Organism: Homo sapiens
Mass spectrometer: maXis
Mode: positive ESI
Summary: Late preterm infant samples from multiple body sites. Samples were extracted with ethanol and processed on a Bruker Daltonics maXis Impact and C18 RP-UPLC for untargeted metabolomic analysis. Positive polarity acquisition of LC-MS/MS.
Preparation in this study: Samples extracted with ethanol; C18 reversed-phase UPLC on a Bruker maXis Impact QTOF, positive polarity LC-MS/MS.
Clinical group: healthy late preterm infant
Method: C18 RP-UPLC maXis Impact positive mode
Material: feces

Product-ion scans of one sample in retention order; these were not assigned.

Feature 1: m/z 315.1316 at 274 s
	315.1343(180)
	287.1392(102)
	269.1294(59)
	255.1133(78)
	243.1122(73)
	227.1179(96)
	150.0623(105)
	149.0601(1000)
	136.0757(62)
	105.0337(351)

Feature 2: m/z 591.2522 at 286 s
	584.2637(224)
	583.2524(435)
	582.7485(281)
	582.2472(1000)
	581.2422(490)
	567.2228(198)
	509.2148(216)
	299.1404(209)
	297.1233(182)
	285.1237(301)

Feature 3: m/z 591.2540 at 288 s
	584.2589(323)
	583.2531(736)
	582.2451(1000)
	581.2388(653)
	580.2338(387)
	567.2266(303)
	414.2952(219)
	313.1200(232)
	287.1376(244)
	285.1227(301)

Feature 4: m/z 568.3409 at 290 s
	534.3229(145)
	532.3139(165)
	515.2950(146)
	514.2970(326)
	393.2823(233)
	357.3016(306)
	356.2962(1000)
	339.2691(354)
	291.1123(198)
	201.1644(191)

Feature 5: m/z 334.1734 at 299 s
	228.1457(42)
	150.0635(128)
	149.0603(1000)
	105.0335(258)

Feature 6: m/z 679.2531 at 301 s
	366.1408(204)
	365.1367(1000)
	338.1078(81)
	337.1059(509)

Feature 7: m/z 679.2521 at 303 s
	366.1413(208)
	365.1373(1000)
	338.1095(94)
	337.1053(537)
	299.1404(72)

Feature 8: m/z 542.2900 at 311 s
	483.2185(123)
	381.1845(53)
	339.1765(51)
	337.1044(64)
	163.1180(102)
	162.1131(1000)

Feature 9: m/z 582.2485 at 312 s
	582.2468(1000)
	568.2271(144)
	567.2249(355)
	523.2343(88)
	509.2173(192)
	299.1375(120)
	297.1245(221)
	287.1379(87)
	286.1314(99)
	285.1238(169)

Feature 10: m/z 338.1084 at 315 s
	338.1105(1000)
	263.0063(265)
	169.0195(378)
	167.0219(548)
	151.0108(410)
	149.0104(446)
	131.0016(262)
	105.0345(253)
	85.0278(323)

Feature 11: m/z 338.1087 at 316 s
	338.1077(1000)
	215.0249(297)
	167.0208(276)
	151.0082(271)
	149.0127(387)
	131.0019(127)
	105.0327(284)
	85.0271(262)

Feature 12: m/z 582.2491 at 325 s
	582.2478(1000)
	568.2289(159)
	567.2254(265)
	538.7251(195)
	538.2217(230)
	299.1389(148)
	298.1302(211)
	297.1244(359)
	286.1301(148)
	285.1242(237)

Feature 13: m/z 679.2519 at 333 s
	366.1397(228)
	365.1367(1000)
	338.1078(99)
	337.1053(499)

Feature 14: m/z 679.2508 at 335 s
	367.1420(44)
	366.1416(204)
	365.1362(1000)
	338.1106(115)
	337.1052(471)

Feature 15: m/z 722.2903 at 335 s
	436.1519(72)
	418.1440(268)
	409.1634(127)
	337.1075(95)
	316.1408(86)
	315.1331(299)
	301.1523(79)
	300.1426(174)
	299.1402(1000)
	287.1410(89)

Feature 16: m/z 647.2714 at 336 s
	647.2720(133)
	338.1091(92)
	337.1057(1000)
	300.1433(53)
	299.1395(247)

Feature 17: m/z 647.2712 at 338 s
	647.2733(240)
	443.1822(71)
	441.1674(54)
	338.1083(99)
	337.1054(1000)
	327.1336(54)
	301.1197(52)
	300.1438(86)
	299.1391(407)

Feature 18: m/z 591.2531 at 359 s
	591.2571(497)
	583.2497(622)
	582.7488(346)
	582.2477(1000)
	557.2369(459)
	556.2330(752)
	541.2091(370)
	299.1390(286)
	298.1313(439)
	297.1240(386)

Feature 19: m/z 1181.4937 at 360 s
	1181.5031(701)
	1163.4896(183)
	626.2681(388)
	625.2654(897)
	598.2725(171)
	597.2656(587)
	596.2593(343)
	595.2554(1000)
	586.2368(181)
	585.2356(491)

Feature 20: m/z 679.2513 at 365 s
	366.1404(217)
	365.1363(1000)
	338.1071(82)
	337.1051(475)

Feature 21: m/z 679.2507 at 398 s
	366.1387(228)
	365.1365(1000)
	338.1088(101)
	337.1046(524)

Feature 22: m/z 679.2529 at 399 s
	367.1403(42)
	366.1384(197)
	365.1364(1000)
	338.1090(110)
	337.1062(614)

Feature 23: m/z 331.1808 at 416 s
	275.1533(60)
	150.0629(115)
	149.0598(1000)
	149.0114(99)
	131.0005(45)
	105.0335(298)

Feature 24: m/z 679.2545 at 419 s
	366.1391(271)
	365.1375(1000)
	338.1090(66)
	337.1053(531)

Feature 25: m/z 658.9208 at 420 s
	657.3762(516)
	451.2342(488)
	407.2062(398)
	365.1373(543)
	247.2058(1000)
	177.1107(602)
	165.0910(301)
	133.0871(617)
	89.0594(453)

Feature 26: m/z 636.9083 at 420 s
	591.2245(386)
	451.2285(304)
	337.1033(1000)
	247.2058(526)
	188.1054(268)
	177.1103(271)
	165.0923(549)
	144.0754(274)
	133.0877(774)
	89.0592(297)

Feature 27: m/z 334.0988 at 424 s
	267.0553(41)
	215.0223(198)
	197.0132(64)
	150.0636(155)
	149.0595(1000)
	149.0141(60)
	105.0342(354)

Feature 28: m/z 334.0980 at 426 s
	215.0242(145)
	197.0129(72)
	150.0649(128)
	149.0603(1000)
	149.0144(50)
	105.0350(323)

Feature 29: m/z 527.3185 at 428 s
	524.3732(94)
	354.2959(97)
	342.3080(329)
	341.3050(1000)
	184.0739(396)
	173.0232(194)
	155.0111(244)
	104.1054(96)
	98.9835(78)
	88.0387(74)

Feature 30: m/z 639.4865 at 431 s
	639.4839(234)
	376.2456(106)
	375.2436(554)
	358.2361(215)
	357.2322(1000)
	340.2257(79)
	339.2209(517)
	338.1073(41)
	337.1028(175)
	321.2097(58)

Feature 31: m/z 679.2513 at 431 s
	366.1393(249)
	365.1369(1000)
	338.1089(133)
	337.1053(521)

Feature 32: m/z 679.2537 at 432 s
	366.1409(200)
	365.1372(1000)
	338.1086(93)
	337.1060(433)

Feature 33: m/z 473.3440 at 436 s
	473.3458(1000)
	472.2995(51)

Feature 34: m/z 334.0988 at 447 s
	309.1725(68)
	215.0247(81)
	197.0135(63)
	150.0632(111)
	149.0596(1000)
	105.0337(290)

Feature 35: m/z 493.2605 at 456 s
	255.1407(46)
	254.1396(341)
	253.1344(1000)
	241.1343(54)
	239.1157(144)
	238.1106(228)
	226.1095(82)
	225.1385(55)
	225.1030(193)

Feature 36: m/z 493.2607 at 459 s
	461.1967(77)
	341.1805(149)
	254.1395(415)
	253.1329(1000)
	241.1334(123)
	240.1248(70)
	239.1175(188)
	238.1110(288)
	226.1124(128)
	225.1029(156)

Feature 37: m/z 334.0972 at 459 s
	215.0228(76)
	150.0646(116)
	149.0604(1000)
	105.0327(298)

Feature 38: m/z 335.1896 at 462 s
	333.1521(414)
	331.1324(227)
	197.0155(221)
	189.0061(332)
	167.0016(168)
	159.0107(201)
	150.0620(481)
	149.0601(1000)
	144.9974(182)
	105.0327(604)

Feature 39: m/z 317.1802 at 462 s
	317.1779(214)
	150.0638(113)
	149.0599(1000)
	105.0330(327)

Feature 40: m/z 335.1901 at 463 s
	335.1889(184)
	215.0224(306)
	189.0052(169)
	185.0116(171)
	174.9896(126)
	154.9988(117)
	150.0641(348)
	149.0605(1000)
	106.0358(107)
	105.0339(452)

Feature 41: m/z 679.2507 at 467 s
	366.1408(204)
	365.1366(1000)
	338.1074(85)
	337.1046(484)

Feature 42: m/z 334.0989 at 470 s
	215.0225(53)
	197.0137(43)
	150.0634(65)
	149.0599(1000)
	105.0325(266)

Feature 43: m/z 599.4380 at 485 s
	356.2180(47)
	355.2157(186)
	338.2090(185)
	337.2061(1000)
	319.1958(172)
	313.1552(144)

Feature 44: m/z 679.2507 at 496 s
	366.1403(247)
	365.1370(1000)
	338.1092(110)
	337.1051(533)

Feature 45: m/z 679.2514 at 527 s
	641.1924(47)
	366.1396(206)
	365.1363(1000)
	338.1089(93)
	337.1061(402)

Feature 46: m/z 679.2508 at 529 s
	641.1880(81)
	366.1395(214)
	365.1369(1000)
	338.1102(125)
	337.1049(523)

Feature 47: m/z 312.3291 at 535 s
	312.3271(151)
	149.0595(1000)
	105.0340(322)

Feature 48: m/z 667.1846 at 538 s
	667.1791(84)
	649.1776(145)
	639.1944(136)
	632.1685(448)
	631.1659(1000)
	603.1760(96)
	590.1541(107)
	355.0976(123)
	337.1048(113)
	331.0991(107)

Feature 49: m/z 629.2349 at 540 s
	629.2430(67)
	355.0682(47)
	343.1020(374)
	332.1049(151)
	331.1045(1000)

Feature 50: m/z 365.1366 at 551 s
	365.1373(1000)
	243.0983(119)

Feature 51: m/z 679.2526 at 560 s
	641.1957(71)
	366.1411(245)
	365.1367(1000)
	338.1065(108)
	337.1065(609)

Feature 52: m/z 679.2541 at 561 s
	641.1949(41)
	366.1382(179)
	365.1371(1000)
	338.1089(122)
	337.1057(465)

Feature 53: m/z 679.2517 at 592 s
	367.1438(41)
	366.1400(255)
	365.1373(1000)
	338.1096(91)
	337.1058(488)

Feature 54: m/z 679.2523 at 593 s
	366.1410(220)
	365.1363(1000)
	338.1098(126)
	337.1054(410)

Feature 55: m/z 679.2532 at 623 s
	367.1417(47)
	366.1422(177)
	365.1359(1000)
	338.1088(137)
	337.1054(588)

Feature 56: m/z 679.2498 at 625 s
	366.1388(184)
	365.1366(1000)
	338.1056(97)
	337.1064(475)

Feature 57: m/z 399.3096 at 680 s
	399.3098(1000)
	397.2979(43)
	353.6832(50)
	352.6808(113)
	264.0974(41)
	248.0775(42)
	191.1442(49)
	133.9759(43)
	117.9605(36)
	115.9650(70)

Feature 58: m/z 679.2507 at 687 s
	366.1375(265)
	365.1363(1000)
	338.1150(79)
	337.1058(484)

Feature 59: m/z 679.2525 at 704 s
	366.1387(219)
	365.1366(1000)
	338.1111(97)
	337.1045(441)

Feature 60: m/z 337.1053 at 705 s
	337.1061(1000)
	335.2193(36)
	335.1810(141)

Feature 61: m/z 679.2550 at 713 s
	367.1525(41)
	366.1419(273)
	365.1365(1000)
	338.1108(82)
	337.1058(609)

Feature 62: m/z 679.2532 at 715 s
	366.1398(190)
	365.1371(1000)
	338.1099(75)
	337.1066(412)

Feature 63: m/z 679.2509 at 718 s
	366.1405(213)
	365.1359(1000)
	338.1088(91)
	337.1054(412)
